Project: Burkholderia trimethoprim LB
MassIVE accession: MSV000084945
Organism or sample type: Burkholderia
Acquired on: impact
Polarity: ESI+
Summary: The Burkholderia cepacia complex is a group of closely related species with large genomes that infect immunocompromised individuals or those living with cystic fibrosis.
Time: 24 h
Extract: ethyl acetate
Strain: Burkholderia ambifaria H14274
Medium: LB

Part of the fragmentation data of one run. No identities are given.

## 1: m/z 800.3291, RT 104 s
280.0965 [100]
281.1002 [6]
283.1039 [4]
345.0763 [12]
410.1544 [12]
410.6558 [5]
540.2122 [28]
540.7133 [17]
541.2123 [10]

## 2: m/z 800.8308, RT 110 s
261.1223 [3]
280.0961 [100]
281.0977 [6]
283.1042 [7]
345.0757 [7]
410.1536 [10]
410.6539 [6]
540.2120 [24]
540.7118 [17]
541.2114 [7]
605.1902 [4]

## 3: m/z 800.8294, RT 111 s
280.0963 [100]
281.0997 [7]
283.1058 [7]
345.0755 [8]
363.0847 [3]
410.1539 [11]
410.6544 [6]
540.2120 [26]
540.7126 [16]
541.2145 [6]
605.1882 [3]

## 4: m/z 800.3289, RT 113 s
280.0970 [100]
281.0997 [6]
282.0927 [2]
283.1060 [3]
345.0773 [7]
410.1544 [11]
410.6574 [4]
540.2127 [23]
540.7131 [14]
541.2139 [5]

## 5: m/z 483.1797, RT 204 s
178.0411 [5]
180.0210 [35]
182.0178 [5]
193.0522 [11]
222.0313 [100]
223.0353 [11]
224.0286 [19]
239.0580 [83]
240.0611 [9]
241.0545 [18]
245.1292 [7]

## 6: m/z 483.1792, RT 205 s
178.0422 [5]
180.0208 [38]
181.0232 [4]
182.0174 [6]
193.0516 [7]
222.0311 [100]
223.0350 [9]
224.0282 [20]
239.0579 [91]
240.0605 [10]
241.0552 [15]
245.1294 [5]

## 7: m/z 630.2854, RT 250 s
264.1018 [100]
265.1052 [6]
386.1619 [30]
386.6642 [14]
389.1708 [4]

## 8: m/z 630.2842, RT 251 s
245.1283 [5]
264.1013 [100]
265.1035 [4]
386.1614 [22]
386.6639 [15]

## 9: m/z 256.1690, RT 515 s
144.0797 [7]
159.0671 [5]
172.0758 [5]
173.0834 [35]
184.0744 [52]
185.0800 [7]
186.0912 [5]
198.0903 [22]
199.0968 [11]
200.1052 [6]
256.1688 [100]

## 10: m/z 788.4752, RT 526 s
278.1499 [100]
279.1534 [17]
296.1606 [3]
533.3118 [13]
534.3149 [5]

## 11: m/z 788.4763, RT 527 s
278.1502 [100]
279.1536 [18]
296.1613 [3]
533.3107 [14]
534.3153 [5]

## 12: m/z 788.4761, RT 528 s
278.1501 [100]
279.1533 [18]
296.1610 [3]
533.3111 [14]
534.3147 [6]

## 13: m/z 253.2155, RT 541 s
118.0641 [2]
130.0643 [4]
144.0799 [18]
145.0878 [3]
172.0751 [7]
173.0824 [100]
174.0901 [3]
184.0746 [26]
186.0902 [12]
187.0978 [3]
198.0901 [18]
199.0979 [2]
200.1057 [4]
212.1062 [6]

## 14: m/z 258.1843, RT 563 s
130.0639 [1]
144.0798 [6]
145.0851 [2]
172.0748 [1]
173.0822 [43]
174.0863 [7]
184.0749 [4]
185.0787 [1]
186.0900 [8]
187.0955 [3]
198.0901 [2]
200.1055 [1]
256.1680 [22]
258.1836 [100]

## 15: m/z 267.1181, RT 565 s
130.0646 [3]
158.0589 [6]
159.0668 [100]
160.0746 [5]
172.0749 [25]
173.0823 [4]
184.0749 [14]
185.0826 [5]
186.0903 [6]
198.0903 [12]
199.0983 [4]
200.1060 [3]

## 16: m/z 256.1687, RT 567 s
130.0643 [3]
144.0798 [11]
145.0865 [2]
172.0743 [4]
173.0823 [69]
174.0863 [9]
184.0744 [40]
185.0779 [5]
186.0904 [9]
187.0966 [3]
198.0901 [15]
199.0965 [6]
200.1051 [4]
212.1053 [3]
256.1679 [100]

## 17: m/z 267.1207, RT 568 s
119.0483 [8]
158.0583 [7]
159.0668 [100]
160.0742 [5]
172.0749 [26]
173.0828 [11]
184.0745 [14]
185.0818 [6]
186.0916 [5]
198.0908 [11]
199.0975 [5]

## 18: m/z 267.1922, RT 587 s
119.0482 [27]
159.0671 [100]
172.0750 [23]
173.0828 [52]
184.0738 [20]
186.0906 [10]
198.0901 [22]
267.1922 [18]

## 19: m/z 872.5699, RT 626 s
306.1811 [100]
307.1850 [19]
324.1932 [3]
589.3735 [18]
590.3768 [7]

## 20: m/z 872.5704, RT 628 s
306.1813 [100]
307.1850 [19]
324.1928 [4]
589.3738 [15]
590.3774 [7]

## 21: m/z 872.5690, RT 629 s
306.1814 [100]
307.1849 [19]
324.1924 [3]
589.3733 [17]
590.3768 [8]

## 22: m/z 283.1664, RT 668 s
144.0801 [11]
145.0874 [2]
172.0753 [3]
173.0831 [100]
174.0873 [8]
184.0755 [8]
186.0910 [19]
187.0973 [5]
198.0907 [8]
200.1059 [4]
212.1069 [2]
283.1655 [7]

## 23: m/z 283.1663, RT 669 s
130.0646 [2]
144.0802 [11]
145.0883 [3]
172.0750 [5]
173.0830 [100]
174.0876 [9]
184.0756 [10]
186.0912 [18]
187.0980 [6]
198.0908 [8]
199.0969 [3]
200.1070 [4]
212.1069 [2]
283.1666 [11]

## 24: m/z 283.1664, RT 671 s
130.0646 [2]
144.0805 [13]
172.0748 [4]
173.0829 [100]
174.0881 [11]
184.0750 [13]
186.0905 [18]
187.0975 [5]
198.0908 [11]
199.0973 [3]
200.1061 [5]
212.1065 [4]
283.1662 [9]

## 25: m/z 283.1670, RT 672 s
130.0646 [3]
144.0805 [12]
172.0743 [4]
173.0828 [100]
174.0873 [10]
184.0749 [22]
185.0790 [3]
186.0905 [16]
187.0979 [5]
198.0900 [11]
199.0979 [5]
200.1066 [6]
212.1073 [4]
283.1657 [5]

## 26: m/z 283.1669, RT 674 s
130.0658 [2]
144.0803 [9]
145.0876 [2]
172.0751 [5]
173.0829 [100]
174.0872 [12]
184.0749 [27]
185.0798 [3]
186.0907 [13]
187.0983 [6]
198.0904 [12]
199.0975 [6]
200.1065 [5]
212.1067 [5]

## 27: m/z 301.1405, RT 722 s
173.0820 [5]
301.1401 [100]

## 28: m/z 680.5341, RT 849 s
231.1432 [10]
350.2576 [46]
350.7597 [19]
351.2606 [5]
353.2659 [100]
354.2690 [17]
515.3945 [26]
515.8956 [19]
516.3992 [6]

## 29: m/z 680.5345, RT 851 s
231.1429 [9]
350.2577 [49]
350.7600 [21]
351.2610 [6]
353.2660 [100]
354.2699 [17]
387.2428 [2]
515.3948 [26]
515.8967 [15]
516.3987 [6]

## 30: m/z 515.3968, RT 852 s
85.1017 [4]
95.0855 [7]
109.1009 [5]
112.0283 [29]
131.0017 [11]
223.0487 [19]
231.1430 [34]
295.1948 [15]
313.2044 [13]
331.2159 [6]
350.2573 [100]
350.7592 [36]
351.2609 [8]
387.2428 [15]
515.3943 [35]
